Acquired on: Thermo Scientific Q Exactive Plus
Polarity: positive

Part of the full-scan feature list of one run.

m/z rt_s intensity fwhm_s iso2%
761.4397 665 1.4e6 4 -
581.9665 665 1.1e6 3 -
585.7736 665 1.1e6 3 -
568.3448 665 9.9e5 3 -
568.5459 665 9.0e5 3 -
582.1673 665 8.4e5 3 -
578.5611 665 8.4e5 3 -
558.6018 665 8.3e5 3 -
571.7503 665 8.1e5 4 -
553.8442 665 8.1e5 3 -
568.1443 665 7.8e5 3 -
581.7651 665 7.8e5 4 -
571.5488 665 7.5e5 4 -
575.1560 665 7.2e5 3 -
578.7616 665 7.2e5 5 -
571.9512 665 7.1e5 4 -
496.6112 665 6.5e5 4 -
553.5931 665 6.5e5 4 -
549.3383 665 6.4e5 6 -
507.9624 665 6.4e5 6 -
502.6203 665 6.1e5 3 -
467.2574 665 6.1e5 7 -
575.3563 665 6.0e5 6 -
727.2058 665 5.9e5 3 -
540.8226 665 5.8e5 3 -
572.1521 665 5.7e5 3 -
546.9369 665 5.4e5 4 -
574.9538 665 5.3e5 4 -
541.0737 665 5.3e5 4 -
589.3017 666 2.7e6 9 8
539.3299 666 1.1e6 6 -
570.7582 666 1.1e6 4 -
570.3570 666 1.0e6 4 -
539.5818 666 1.0e6 4 -
526.9887 666 9.0e5 3 -
724.4032 666 8.2e5 6 -
244.1909 666 6.8e5 5 -
570.9592 666 6.6e5 4 -
553.5304 666 6.3e5 3 -
567.1521 666 6.3e5 4 -
226.1802 666 6.1e5 5 -
458.2609 666 5.7e5 4 -
545.0801 666 5.6e5 4 -
556.9363 666 5.5e5 5 -
549.5873 666 5.2e5 4 -
563.7471 666 5.1e5 4 -
555.7428 666 4.8e5 4 -
566.9516 666 4.7e5 4 -
594.1770 667 2.6e6 4 -
569.1071 667 2.4e6 4 -
594.3777 667 2.4e6 3 -
568.8561 667 2.2e6 4 -
839.5636 667 2.2e6 3 -
593.9762 667 2.1e6 4 -
594.5785 667 1.4e6 4 -
579.3625 667 1.4e6 4 -
469.6118 667 1.3e6 5 -
579.5635 667 1.2e6 3 -
658.3637 667 1.1e6 6 -
580.7563 667 1.1e6 3 -
577.1503 667 1.0e6 3 -
695.4009 667 1.0e6 5 -
590.7719 667 1.0e6 3 -
583.9609 667 1.0e6 3 -
580.5556 667 1.0e6 3 -
590.9724 667 9.9e5 3 -
590.5707 667 9.5e5 3 -
579.1620 667 9.4e5 5 -
587.1658 667 8.7e5 3 -
587.5672 667 8.1e5 3 -
587.3666 667 8.0e5 3 -
564.8506 667 8.0e5 4 -
560.3424 667 7.9e5 5 -
579.7651 667 7.2e5 3 -
560.5938 667 6.9e5 4 -
569.6084 667 6.9e5 3 -
584.1620 667 6.7e5 3 -
583.7604 667 6.5e5 3 -
468.3318 667 6.3e5 3 -
575.7568 667 6.3e5 4 -
452.3369 667 6.2e5 4 -
591.1731 667 6.1e5 3 -
552.3324 667 5.7e5 3 -
577.5523 667 5.6e5 3 -
565.1012 667 5.6e5 3 -
431.2765 667 5.4e5 3 -
577.3509 667 5.3e5 4 -
569.1446 667 5.2e5 3 -
551.8293 667 5.1e5 4 -
463.9365 667 5.0e5 3 -
686.8870 667 4.8e5 3 -
528.3128 668 2.8e6 3 -
603.1826 668 2.2e6 3 -
602.9820 668 2.0e6 4 -
602.7813 668 1.7e6 3 -
585.9550 668 1.2e6 2 -
516.9612 668 1.1e6 3 -
599.5772 668 1.1e6 3 -
589.3607 668 1.0e6 4 -
550.5885 668 1.0e6 4 -
